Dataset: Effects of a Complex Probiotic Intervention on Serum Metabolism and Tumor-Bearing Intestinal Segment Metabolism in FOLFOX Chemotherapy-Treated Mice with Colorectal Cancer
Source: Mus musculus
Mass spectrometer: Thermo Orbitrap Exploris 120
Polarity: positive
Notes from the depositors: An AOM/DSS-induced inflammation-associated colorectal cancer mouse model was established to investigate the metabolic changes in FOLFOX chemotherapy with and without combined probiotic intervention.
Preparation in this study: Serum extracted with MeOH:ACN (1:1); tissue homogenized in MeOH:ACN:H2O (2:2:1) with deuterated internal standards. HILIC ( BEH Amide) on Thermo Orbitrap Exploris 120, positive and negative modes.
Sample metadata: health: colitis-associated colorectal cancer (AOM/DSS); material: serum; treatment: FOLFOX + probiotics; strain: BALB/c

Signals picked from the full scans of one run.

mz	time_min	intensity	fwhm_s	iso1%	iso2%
74.097	0.09	1.7e7	6	-	-
255.066	0.22	4.1e6	2	-	-
504.325	0.24	3.9e6	2	-	-
134.060	0.25	9.2e6	2	-	-
924.271	0.25	9.0e6	2	88	77
998.290	0.25	6.0e6	2	-	-
1000.289	0.25	5.2e6	2	-	-
429.373	0.26	1.3e8	2	-	-
430.379	0.26	7.8e7	2	21	-
446.400	0.26	5.1e7	2	33	-
663.455	0.26	4.3e7	3	46	-
680.481	0.26	3.3e7	3	48	-
628.196	0.26	2.5e7	2	56	-
445.368	0.26	1.8e7	2	24	-
736.544	0.26	1.7e7	3	-	-
708.513	0.26	1.6e7	3	-	-
531.275	0.26	1.5e7	2	37	-
554.177	0.26	1.3e7	2	52	33
850.252	0.26	1.3e7	2	81	-
654.333	0.26	1.2e7	2	-	-
548.301	0.26	1.1e7	2	-	-
371.102	0.26	9.8e6	2	-	-
920.771	0.26	9.8e6	3	55	-
536.166	0.26	9.5e6	3	47	29
638.338	0.26	7.8e6	2	-	-
944.771	0.26	7.7e6	3	62	-
684.557	0.26	6.6e6	2	-	-
812.656	0.26	6.6e6	3	62	-
610.185	0.26	6.5e6	3	57	-
968.771	0.26	6.4e6	3	67	-
946.785	0.26	6.4e6	3	61	-
576.467	0.26	5.4e6	2	-	-
683.545	0.26	3.9e6	2	-	-
684.204	0.26	3.7e6	2	-	-
338.342	0.27	3.4e8	2	-	-
369.352	0.27	1.2e8	3	29	-
74.097	0.27	2.2e7	12	-	-
714.620	0.27	1.7e7	3	53	-
658.542	0.27	1.5e7	3	-	-
655.315	0.27	1.4e7	3	32	-
